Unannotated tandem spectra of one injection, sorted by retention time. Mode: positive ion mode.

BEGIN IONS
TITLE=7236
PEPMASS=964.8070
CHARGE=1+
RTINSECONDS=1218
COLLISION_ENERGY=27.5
91.9511 999
158.1759 197
246.9410 197
295.1912 203
478.8858 207
513.0018 227
555.6412 205
END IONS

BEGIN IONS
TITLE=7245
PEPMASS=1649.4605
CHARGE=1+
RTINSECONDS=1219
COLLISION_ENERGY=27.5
121.1016 153
123.1174 143
135.1174 117
137.1322 82
149.1324 86
239.2376 73
245.2265 80
263.2370 212
265.2534 124
337.2748 79
495.4424 215
521.4583 288
522.4647 103
523.4734 210
547.4740 320
548.4794 95
549.4896 495
550.4977 150
573.4885 425
574.4899 156
575.5056 999
576.5081 365
577.5209 161
599.5059 576
600.5100 226
601.5207 947
602.5240 418
603.5388 80
END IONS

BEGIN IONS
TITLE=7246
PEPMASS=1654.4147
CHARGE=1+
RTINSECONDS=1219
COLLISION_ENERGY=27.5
547.4769 44
571.4753 80
574.4922 44
575.5056 73
576.5092 61
595.4736 100
597.4894 173
598.4932 83
599.5059 89
600.5103 50
601.5231 177
602.5258 50
621.4854 198
622.4909 85
623.5017 253
624.5063 127
773.6713 89
774.6681 68
799.6810 235
800.6838 151
825.6957 348
826.7010 287
851.7143 498
852.7131 408
877.7298 724
878.7321 631
903.7438 999
904.7467 785
END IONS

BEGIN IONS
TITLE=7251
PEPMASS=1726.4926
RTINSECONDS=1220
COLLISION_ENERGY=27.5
121.1012 180
123.1173 120
133.1015 94
149.1328 124
163.1482 98
239.0940 85
263.2365 121
265.2554 89
269.2290 87
289.7196 95
313.2757 201
337.2745 148
339.2899 115
510.1679 100
523.4756 135
547.4749 196
549.4911 352
573.4942 236
575.5042 999
576.5081 209
599.5052 380
600.5052 126
601.5215 588
602.5267 125
627.5403 111
651.5358 110
675.6203 95
1485.6855 135
END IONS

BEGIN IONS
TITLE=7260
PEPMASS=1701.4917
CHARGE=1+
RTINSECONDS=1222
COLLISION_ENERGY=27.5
121.1015 67
123.1172 98
135.1172 75
137.1327 47
149.1327 49
239.2378 59
245.2267 64
263.2376 139
265.2538 47
313.2753 44
337.2760 51
523.4728 50
547.4747 150
548.4771 55
549.4893 256
550.4926 86
573.4897 236
574.4961 79
575.5051 999
576.5088 325
599.5049 481
600.5084 184
601.5204 382
602.5237 140
END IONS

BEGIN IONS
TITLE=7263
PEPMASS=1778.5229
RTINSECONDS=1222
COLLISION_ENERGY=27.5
123.1167 91
131.0857 48
133.1013 65
135.1167 87
137.1324 56
147.1172 56
149.1322 59
161.1325 52
163.1484 49
203.1802 51
239.2374 75
263.2372 115
265.2522 51
295.2414 49
313.2759 70
337.2749 91
339.2908 67
573.4938 47
575.5049 999
576.5067 242
577.5220 45
599.5051 359
600.5112 110
601.5204 462
602.5270 85
623.5082 48
625.5226 120
649.5214 151
END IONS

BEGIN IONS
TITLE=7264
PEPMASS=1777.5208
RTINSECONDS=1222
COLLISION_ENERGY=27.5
123.1168 49
131.0854 40
133.1011 56
135.1167 47
147.1171 56
149.1326 44
161.1332 53
203.1797 61
239.2372 54
245.2271 52
263.2373 95
295.2437 59
313.2764 76
337.2742 86
339.2905 71
573.4902 43
575.5056 999
575.5919 54
599.5051 310
601.5207 335
623.5039 69
625.5229 117
649.5254 80
1194.7482 41
1657.6093 45
END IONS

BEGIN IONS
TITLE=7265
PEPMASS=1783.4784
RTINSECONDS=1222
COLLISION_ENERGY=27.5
123.1166 78
135.1166 77
263.2374 151
264.2415 62
265.2522 102
339.2891 61
575.5018 124
597.4879 195
599.5036 313
600.5078 500
601.5181 882
602.5231 999
603.5267 531
604.5322 159
621.4904 86
623.5093 73
645.4852 63
647.5045 84
671.5078 117
877.7272 416
878.7307 195
901.7203 142
902.7387 103
903.7432 220
904.7540 67
927.7438 954
928.7504 490
953.7637 72
END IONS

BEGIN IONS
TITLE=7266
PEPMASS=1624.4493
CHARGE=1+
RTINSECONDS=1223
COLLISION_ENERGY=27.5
115.5844 41
121.1018 51
123.1170 82
133.4753 40
137.1322 57
148.1069 40
171.7973 52
263.2369 125
391.5617 68
495.4418 149
516.5467 66
517.0388 67
523.4765 82
524.4790 78
551.5059 121
573.4940 145
575.5051 999
576.5071 426
599.5004 327
600.5079 223
641.1812 72
661.0317 79
683.4695 65
692.1190 91
END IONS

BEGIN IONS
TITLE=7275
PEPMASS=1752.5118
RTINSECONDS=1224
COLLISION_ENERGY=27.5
123.1167 200
130.7419 88
189.1617 106
203.1796 141
216.8831 110
263.2364 228
268.5540 128
337.2742 163
449.8561 159
549.4868 215
573.4925 219
575.5061 999
577.5206 228
578.5383 157
599.5087 600
601.5223 461
649.5212 251
720.5933 157
806.5189 210
1247.0284 221
1379.4659 201
END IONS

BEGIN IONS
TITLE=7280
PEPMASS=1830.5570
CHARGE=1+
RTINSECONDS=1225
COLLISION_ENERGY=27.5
131.0854 101
133.1011 106
135.1164 173
145.1013 83
147.1165 93
149.1326 115
161.1324 129
163.1482 100
203.1800 81
263.2377 114
265.2530 241
269.2273 83
337.2757 126
339.2903 321
575.5051 166
577.5215 103
599.5051 469
600.5081 128
601.5200 999
602.5266 315
603.5362 574
604.5432 136
625.5225 102
627.5370 183
649.5223 287
650.5267 109
651.5339 82
653.5551 79
END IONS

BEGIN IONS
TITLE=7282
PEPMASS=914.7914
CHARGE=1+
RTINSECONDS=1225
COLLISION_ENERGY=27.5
84.1175 220
88.1147 246
91.9508 999
103.1381 231
120.8838 255
264.2695 844
358.0839 255
384.3312 265
599.5583 294
774.4173 290
END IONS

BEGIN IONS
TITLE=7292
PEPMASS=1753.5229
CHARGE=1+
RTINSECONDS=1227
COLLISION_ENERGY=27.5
121.1016 120
123.1172 102
133.1018 50
135.1172 96
137.1327 49
149.1329 80
161.1334 50
163.1486 68
175.1488 41
239.2375 47
245.2269 71
263.2378 198
265.2533 90
313.2751 41
319.2640 46
337.2747 69
339.2891 71
573.4885 100
575.5051 855
576.5079 238
577.5231 96
599.5052 999
600.5090 279
601.5207 936
602.5244 323
603.5355 65
625.5200 46
END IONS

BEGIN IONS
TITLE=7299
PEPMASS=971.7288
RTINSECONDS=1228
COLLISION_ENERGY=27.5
91.9533 74
95.0856 42
599.5056 64
601.5168 90
621.4853 75
623.5046 157
903.7435 999
END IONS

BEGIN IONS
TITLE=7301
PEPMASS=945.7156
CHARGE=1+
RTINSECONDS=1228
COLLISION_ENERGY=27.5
91.9481 137
91.9545 168
575.5010 102
597.4875 123
599.5026 51
621.4836 129
877.7278 999
END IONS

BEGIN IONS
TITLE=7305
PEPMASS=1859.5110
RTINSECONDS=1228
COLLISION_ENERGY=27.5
128.9124 103
150.6808 98
157.4898 94
162.9070 94
192.8905 116
208.0891 113
385.5172 136
409.7137 177
603.5308 232
671.5070 391
672.9453 171
719.1819 207
903.7524 265
927.7371 894
928.7527 472
953.7659 999
954.7656 401
1369.1943 216
1749.5125 200
END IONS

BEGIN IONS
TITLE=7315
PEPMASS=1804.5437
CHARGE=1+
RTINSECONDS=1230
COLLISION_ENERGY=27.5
131.0856 124
133.1011 111
135.1169 144
145.1009 116
149.1323 115
157.1011 95
245.2269 94
247.2418 122
263.2383 166
265.2528 209
337.2743 88
339.2898 285
575.5035 494
576.5103 187
577.5209 651
578.5262 480
599.5047 573
600.5082 180
601.5223 999
602.5262 299
603.5345 402
604.5421 245
623.5056 136
625.5167 311
627.5366 353
649.5182 185
650.5264 187
651.5320 96
END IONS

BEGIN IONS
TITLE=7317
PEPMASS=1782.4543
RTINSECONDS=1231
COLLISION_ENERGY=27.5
123.1165 56
135.1168 78
161.1320 61
163.1486 59
263.2372 81
339.2897 77
351.2295 63
575.5047 231
576.5074 206
577.5167 203
597.4881 67
599.5037 323
600.5071 196
601.5187 390
602.5242 377
603.5331 172
604.5471 56
623.5054 56
626.5267 99
627.5295 68
628.5433 93
645.4881 62
671.5016 185
877.7287 451
901.7293 86
903.7432 59
927.7458 999
953.7717 79
END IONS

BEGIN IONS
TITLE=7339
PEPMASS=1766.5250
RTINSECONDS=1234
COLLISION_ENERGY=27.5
144.5377 560
306.1301 827
702.1824 999
END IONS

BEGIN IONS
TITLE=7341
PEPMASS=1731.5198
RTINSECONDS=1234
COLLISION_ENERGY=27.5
135.2883 402
154.4613 420
238.6952 665
305.9873 668
356.9717 717
379.3245 890
388.9452 761
575.5046 988
1048.8486 999
END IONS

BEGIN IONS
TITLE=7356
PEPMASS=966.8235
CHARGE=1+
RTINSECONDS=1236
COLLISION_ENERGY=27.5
91.9482 999
91.9548 822
881.7818 200
920.1473 242
END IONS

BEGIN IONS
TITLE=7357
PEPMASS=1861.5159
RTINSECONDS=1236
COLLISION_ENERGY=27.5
176.4586 97
188.9277 97
232.8840 105
245.2599 109
331.8905 117
480.3419 151
487.6313 131
577.5211 170
603.5347 187
640.1993 149
647.5034 300
649.5195 192
671.5071 159
781.3808 156
903.7465 259
928.7557 183
929.7598 833
930.7635 238
953.7532 999
954.7635 493
979.7766 860
980.7872 285
1399.7999 176
END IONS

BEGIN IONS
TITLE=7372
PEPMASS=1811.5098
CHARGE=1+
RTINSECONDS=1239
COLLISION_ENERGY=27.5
225.0435 75
239.0966 106
299.0603 48
455.5156 43
577.5212 101
599.5040 62
603.5361 78
604.5401 63
621.4894 70
622.2413 44
625.5192 128
626.5264 54
647.5007 264
648.5107 60
649.5200 64
653.1111 44
673.5207 59
766.7923 42
903.7426 675
904.7455 333
929.7599 999
930.7618 520
953.7592 61
955.7853 69
END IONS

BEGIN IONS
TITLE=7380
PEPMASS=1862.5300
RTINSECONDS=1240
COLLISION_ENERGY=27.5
134.6485 278
152.4814 271
240.5595 314
251.8615 327
317.4449 372
321.1082 447
479.3239 444
825.5798 513
929.7515 999
955.7820 962
1055.2589 504
END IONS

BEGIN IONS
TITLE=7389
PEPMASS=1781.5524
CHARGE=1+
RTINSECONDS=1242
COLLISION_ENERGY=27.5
123.1170 117
131.0859 103
133.1016 122
135.1174 155
147.1176 78
149.1329 105
171.1176 83
189.1646 83
203.1802 200
247.2433 86
265.2532 237
269.2273 151
287.2389 112
313.2768 88
337.2774 140
339.2904 429
549.4932 128
575.5056 537
576.5106 183
577.5215 591
578.5276 156
601.5214 583
602.5276 153
603.5368 999
604.5374 261
625.5277 163
627.5416 85
651.5425 92
END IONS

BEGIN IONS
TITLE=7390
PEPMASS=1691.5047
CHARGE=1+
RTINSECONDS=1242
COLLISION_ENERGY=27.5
570.5475 61
575.5057 109
576.5052 63
577.5204 48
592.5335 79
597.4852 145
598.4914 71
599.5028 53
601.5220 45
603.5359 41
623.5054 56
625.5184 83
834.7572 429
835.7602 256
879.7441 999
880.7469 754
END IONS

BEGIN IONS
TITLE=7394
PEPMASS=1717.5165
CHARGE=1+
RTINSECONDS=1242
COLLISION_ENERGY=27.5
570.5493 47
592.5325 63
601.5215 130
602.5270 52
603.5373 74
623.5036 191
624.5052 70
625.5199 82
834.7574 269
835.7568 124
905.7597 999
906.7623 583
END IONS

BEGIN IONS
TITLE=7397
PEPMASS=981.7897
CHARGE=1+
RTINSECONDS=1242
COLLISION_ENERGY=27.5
91.9498 252
91.9554 119
95.0856 112
109.0884 77
303.9991 63
353.8493 72
623.5025 93
699.5306 233
981.7909 999
END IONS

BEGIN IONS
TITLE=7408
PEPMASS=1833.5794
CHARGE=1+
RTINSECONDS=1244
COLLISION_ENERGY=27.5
135.1172 240
137.1325 108
149.1322 142
151.1486 124
178.9669 115
198.3242 125
265.2549 350
298.1259 149
305.2138 149
339.2898 574
384.6979 174
390.5411 182
437.2393 166
577.5179 295
601.5225 652
603.5349 999
627.5445 205
629.5600 190
880.7355 303
881.7535 216
906.7721 214
991.8859 220
1045.5022 205
1302.4979 200
END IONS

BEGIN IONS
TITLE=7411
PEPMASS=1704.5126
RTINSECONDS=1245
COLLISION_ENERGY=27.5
229.6720 207
251.8499 205
459.9332 197
495.2476 204
551.5063 436
575.5030 999
577.5228 588
601.5242 429
840.5665 245
1110.9109 302
END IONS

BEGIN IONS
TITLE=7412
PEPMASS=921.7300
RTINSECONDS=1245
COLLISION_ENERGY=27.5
91.9483 322
91.9538 320
95.0857 168
157.9970 148
198.0627 145
272.3015 170
284.2797 167
284.3145 151
409.1185 171
551.9740 178
594.1198 172
597.4822 204
853.7277 999
END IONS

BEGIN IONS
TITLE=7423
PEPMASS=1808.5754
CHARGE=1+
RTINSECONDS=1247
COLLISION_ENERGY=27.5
131.0859 121
133.1017 113
135.1174 232
149.1330 127
161.1334 101
163.1490 124
175.1490 81
203.1806 97
265.2539 294
269.2280 69
295.2433 104
313.2526 81
339.2902 406
575.5056 344
577.5203 856
578.5264 317
601.5213 752
602.5269 271
603.5374 999
604.5405 301
625.5248 160
627.5404 206
628.5473 72
629.5620 91
651.5394 324
652.5399 124
677.5543 74
881.7510 88
END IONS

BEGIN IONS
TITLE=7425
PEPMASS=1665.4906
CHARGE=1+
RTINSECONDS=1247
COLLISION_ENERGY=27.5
129.7270 44
160.2885 45
188.8681 41
190.5992 40
262.8444 53
273.9571 54
572.8467 62
575.5065 144
592.5398 69
597.4877 110
743.5860 63
834.7520 543
853.7284 999
854.7310 73
END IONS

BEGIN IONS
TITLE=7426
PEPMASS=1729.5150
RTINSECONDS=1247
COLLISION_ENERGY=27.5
119.0857 284
141.0177 220
141.8629 218
179.9155 242
203.1806 229
205.0625 250
575.5071 897
577.5201 999
601.5159 438
603.5399 352
667.2001 350
687.7290 350
783.7654 353
END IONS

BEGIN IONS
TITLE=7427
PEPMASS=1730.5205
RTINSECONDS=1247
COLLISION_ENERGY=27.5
147.3878 95
174.0493 104
207.4241 106
283.9633 132
339.2906 119
353.8016 108
368.2831 125
384.4157 112
551.5068 142
575.5039 999
577.5208 800
580.7952 158
601.5242 807
603.5382 230
1135.4839 152
1516.3348 179
END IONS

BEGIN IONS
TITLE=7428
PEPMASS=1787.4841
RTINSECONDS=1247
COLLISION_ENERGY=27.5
135.1165 100
265.2530 143
339.2900 103
575.5058 95
576.5101 101
577.5168 216
578.5246 154
599.5038 208
600.5123 111
601.5204 589
602.5239 879
603.5314 774
604.5378 572
605.5404 228
628.5436 103
629.5488 141
630.5551 147
631.5568 89
647.5049 85
673.5187 135
879.7460 308
880.7419 141
903.7455 93
905.7600 127
929.7604 999
930.7648 460
955.7809 173
956.7888 107
END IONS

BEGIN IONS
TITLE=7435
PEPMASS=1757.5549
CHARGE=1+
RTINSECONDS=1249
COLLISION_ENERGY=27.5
121.1016 84
123.1172 67
135.1172 87
137.1329 44
149.1330 52
245.2270 41
247.2427 45
263.2377 112
265.2533 124
339.2904 70
575.5054 411
576.5082 131
577.5209 395
578.5241 126
599.5049 110
600.5100 44
601.5209 999
602.5247 302
603.5365 539
604.5403 181
627.5369 60
END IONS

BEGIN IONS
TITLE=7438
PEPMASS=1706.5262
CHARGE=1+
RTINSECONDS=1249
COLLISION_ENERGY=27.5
121.1017 72
123.1173 78
135.1173 68
137.1330 42
239.2376 93
263.2375 88
265.2531 103
313.2740 51
339.2899 44
549.4895 228
550.4915 61
551.5049 220
552.5082 81
575.5053 999
576.5084 342
577.5206 600
578.5246 210
601.5209 574
602.5245 209
603.5364 158
604.5414 56
END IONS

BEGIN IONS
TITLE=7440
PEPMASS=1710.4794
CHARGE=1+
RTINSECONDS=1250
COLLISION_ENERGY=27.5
575.5051 127
576.5070 49
577.5186 76
597.4869 196
598.4925 61
599.5027 100
601.5200 67
623.5025 134
624.5060 42
827.7115 49
853.7280 665
854.7311 375
879.7438 999
880.7476 536
905.7599 180
906.7616 110
END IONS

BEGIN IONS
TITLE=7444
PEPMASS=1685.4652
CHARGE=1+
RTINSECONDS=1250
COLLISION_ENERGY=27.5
523.4702 54
549.4935 47
551.5071 45
571.4747 70
573.4886 45
575.4996 121
577.5239 111
578.5215 52
597.4874 252
598.4957 107
599.5035 129
600.5026 41
601.5248 96
602.5222 62
623.5028 118
624.5045 59
625.5179 58
827.7130 389
828.7172 220
853.7281 788
854.7316 510
879.7436 999
880.7486 677
905.7603 289
906.7625 187
END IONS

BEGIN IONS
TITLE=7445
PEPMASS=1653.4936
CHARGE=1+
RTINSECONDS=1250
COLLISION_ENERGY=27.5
121.1014 104
123.1167 88
135.1171 59
137.1327 96
149.1330 44
232.8848 47
239.2371 154
263.2363 126
265.2536 113
313.2744 109
495.4425 166
521.4588 60
523.4733 463
524.4807 215
549.4908 443
550.4924 216
551.5046 447
552.5106 195
575.5056 999
576.5101 551
577.5208 798
578.5249 429
579.5366 137
580.5379 60
601.5211 703
602.5248 412
603.5442 90
1289.0078 65
END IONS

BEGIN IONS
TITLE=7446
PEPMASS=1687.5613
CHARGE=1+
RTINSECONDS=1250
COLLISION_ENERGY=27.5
123.1169 145
225.2216 91
239.2389 130
265.2537 153
523.4739 415
524.4790 157
570.5479 895
571.5570 268
575.5050 964
576.5089 472
577.5193 905
578.5288 291
601.5215 999
602.5211 399
603.5359 101
655.1619 95
828.7188 121
829.7251 188
853.7333 181
854.7347 368
855.7409 288
879.7524 157
880.7469 446
881.7477 507
882.7546 90
906.7647 150
907.7781 162
1606.5988 97
END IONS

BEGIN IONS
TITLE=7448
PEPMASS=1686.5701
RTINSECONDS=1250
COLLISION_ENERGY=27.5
263.2375 91
523.4738 297
570.5477 700
572.4801 84
575.5077 736
576.5115 125
577.5206 634
597.4915 147
598.4924 157
599.5000 186
601.5192 726
602.5253 106
623.5071 106
624.5051 112
827.7154 162
828.7137 389
829.7208 153
853.7268 506
854.7331 747
855.7329 390
879.7460 544
880.7475 999
880.9086 82
881.7489 507
905.7640 181
906.7587 298
907.7684 128
1501.6282 96
END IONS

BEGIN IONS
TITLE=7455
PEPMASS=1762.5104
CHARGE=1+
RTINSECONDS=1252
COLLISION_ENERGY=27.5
575.5068 48
577.5204 65
597.4871 95
599.5037 104
601.5203 100
603.5364 83
623.5030 211
624.5076 54
625.5177 116
879.7435 739
880.7477 376
905.7599 999
906.7622 503
931.7736 117
932.7793 60
END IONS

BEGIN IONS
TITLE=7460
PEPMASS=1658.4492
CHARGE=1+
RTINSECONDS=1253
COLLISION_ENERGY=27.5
134.1416 71
310.2437 131
319.2651 119
366.7806 105
422.2682 104
497.7076 114
503.7746 103
503.9330 104
570.2104 130
597.4908 236
648.7205 136
801.7012 141
827.7059 152
828.7148 186
853.7341 243
854.7345 286
879.7465 999
880.7453 513
1595.5198 170
END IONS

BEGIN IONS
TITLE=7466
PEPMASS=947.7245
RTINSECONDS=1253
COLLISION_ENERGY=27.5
91.9484 75
91.9543 86
575.5061 43
577.5248 42
597.4813 85
599.5070 56
601.5175 95
623.5025 95
779.6006 42
793.1658 46
853.4048 44
879.7437 999
899.1304 50
END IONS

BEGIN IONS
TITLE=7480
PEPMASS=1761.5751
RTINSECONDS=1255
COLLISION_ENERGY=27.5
121.1015 212
130.5842 140
135.1169 141
158.1011 151
159.1139 167
194.2190 183
263.2386 307
575.5058 572
576.5060 521
577.5224 622
578.5249 770
579.5311 341
589.5213 319
600.5127 301
601.5223 752
602.5248 999
603.5353 545
604.5400 715
605.5382 286
769.2519 250
822.2924 291
879.7595 331
905.7626 710
END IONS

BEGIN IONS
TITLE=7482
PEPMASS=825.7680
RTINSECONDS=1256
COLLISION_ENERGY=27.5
67.0548 392
71.0857 364
81.0703 719
83.0858 536
85.1013 481
91.9519 767
95.0859 999
97.1013 427
109.1018 487
360.9595 253
537.4822 438
538.4940 348
551.4944 413
552.5025 908
579.5288 325
580.5352 432
END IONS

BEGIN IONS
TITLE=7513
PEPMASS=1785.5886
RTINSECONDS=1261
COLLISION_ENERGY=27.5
123.1167 71
135.1169 144
170.0228 59
203.1803 86
262.4996 67
265.2537 215
339.2904 162
373.4486 89
380.1834 73
546.1856 98
577.5210 606
601.5228 179
603.5368 999
605.5530 294
627.5394 211
END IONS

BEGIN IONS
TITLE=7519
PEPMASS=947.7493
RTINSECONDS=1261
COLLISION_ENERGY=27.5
88.0763 633
91.9526 999
123.9127 360
137.0779 347
230.8497 592
377.6979 440
386.3795 512
460.1618 479
577.5193 662
582.1656 489
879.7441 515
END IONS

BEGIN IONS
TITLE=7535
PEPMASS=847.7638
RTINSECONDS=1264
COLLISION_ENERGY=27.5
61.6931 205
70.9480 199
91.9533 999
93.5447 205
110.2108 218
182.6006 231
561.3773 253
END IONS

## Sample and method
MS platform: Thermo Q Exactive Orbitrap
Run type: pooled QC
Run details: material: Blood (plasma); chromatography: Reversed phase; Thermo Acclaim C30 (150 x 2.1mm,3um)
Study: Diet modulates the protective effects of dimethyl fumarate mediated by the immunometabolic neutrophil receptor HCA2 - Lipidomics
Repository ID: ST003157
